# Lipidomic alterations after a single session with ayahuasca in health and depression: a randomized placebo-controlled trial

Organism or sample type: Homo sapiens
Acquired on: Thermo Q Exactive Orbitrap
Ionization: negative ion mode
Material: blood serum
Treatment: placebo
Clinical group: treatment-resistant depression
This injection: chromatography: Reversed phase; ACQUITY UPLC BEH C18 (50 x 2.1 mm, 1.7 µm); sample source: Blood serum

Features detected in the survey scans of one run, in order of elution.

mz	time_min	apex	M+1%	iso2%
347.878	6.90	8.3e4	-	-
417.249	6.90	7.4e4	-	-
146.971	6.91	1.4e5	-	-
221.999	6.91	8.2e4	-	-
479.323	6.91	8.2e4	-	-
127.996	6.91	7.0e4	-	-
142.012	6.91	6.4e4	-	-
497.314	6.94	7.2e4	-	-
225.113	6.94	6.9e4	-	-
217.017	6.95	1.4e5	-	-
412.950	6.95	7.1e4	-	-
431.228	6.95	7.0e4	-	-
146.960	6.96	1.2e5	-	-
172.106	6.96	8.3e4	-	-
654.808	6.96	6.9e4	-	-
305.160	6.96	6.6e4	-	-
149.009	6.97	7.3e4	-	-
189.007	6.97	6.4e4	-	-
469.311	6.97	6.4e4	-	-
173.118	6.99	1.3e5	-	-
217.090	6.99	1.1e5	-	-
139.023	6.99	8.6e4	-	-
376.944	6.99	8.4e4	-	-
215.165	6.99	7.5e4	-	-
396.146	6.99	6.7e4	-	-
140.973	7.00	9.9e4	-	-
243.160	7.00	8.4e4	-	-
259.119	7.01	9.1e4	-	-
283.155	7.02	7.6e4	-	-
290.906	7.02	7.3e4	-	-
117.056	7.02	7.1e4	-	-
636.349	7.04	1.5e5	-	-
424.856	7.04	8.2e4	-	-
311.295	7.04	7.2e4	-	-
221.067	7.05	7.4e4	-	-
597.256	7.05	6.4e4	-	-
361.012	7.06	7.3e4	-	-
146.918	7.06	7.0e4	-	-
211.931	7.06	6.6e4	-	-
173.045	7.07	7.1e4	-	-
393.278	7.07	6.8e4	-	-
301.077	7.07	6.4e4	-	-
140.986	7.09	7.4e4	-	-
131.061	7.10	7.9e4	-	-
371.171	7.10	7.0e4	-	-
257.103	7.10	6.7e4	-	-
168.030	7.11	9.4e4	-	-
229.045	7.11	6.6e4	-	-
157.036	7.12	8.2e4	-	-
345.155	7.12	7.9e4	-	-
508.812	7.12	6.9e4	-	-
343.176	7.12	6.4e4	-	-
141.011	7.14	2.5e5	-	-
134.865	7.14	1.4e5	-	-
131.035	7.14	7.5e4	-	-
153.092	7.14	7.3e4	-	-
165.041	7.15	7.6e4	-	-
327.254	7.15	6.9e4	-	-
216.986	7.15	6.5e4	-	-
185.028	7.17	8.3e4	-	-
358.952	7.17	7.3e4	-	-
229.108	7.17	7.2e4	-	-
389.182	7.18	9.0e4	-	-
568.226	7.18	8.4e4	-	-
316.925	7.18	8.3e4	-	-
219.999	7.18	7.6e4	-	-
146.972	7.20	1.4e5	-	-
290.906	7.20	1.0e5	-	-
209.004	7.20	9.4e4	-	-
255.124	7.20	6.7e4	-	-
217.087	7.21	1.3e5	-	-
531.284	7.21	8.3e4	-	-
255.960	7.21	7.8e4	-	-
489.269	7.21	6.7e4	-	-
355.010	7.22	1.0e5	-	-
283.191	7.22	7.0e4	-	-
140.986	7.22	6.8e4	-	-
113.024	7.22	6.6e4	-	-
418.913	7.22	6.4e4	-	-
127.996	7.23	6.6e4	-	-
300.081	7.25	9.1e4	-	-
188.972	7.25	8.0e4	-	-
156.952	7.25	7.2e4	-	-
161.045	7.25	7.0e4	-	-
285.207	7.25	6.5e4	-	-
407.265	7.26	8.7e4	-	-
257.103	7.26	7.6e4	-	-
407.282	7.26	7.4e4	-	-
116.929	7.26	6.7e4	-	-
391.306	7.26	6.7e4	-	-
146.960	7.27	1.3e5	-	-
142.012	7.28	9.4e4	-	-
147.013	7.28	7.3e4	-	-
221.067	7.28	7.1e4	-	-
599.216	7.28	6.7e4	-	-
569.222	7.30	9.7e4	-	-
230.028	7.30	8.3e4	-	-
465.574	7.30	6.7e4	-	-
146.918	7.31	7.1e4	-	-
465.040	7.31	6.7e4	-	-
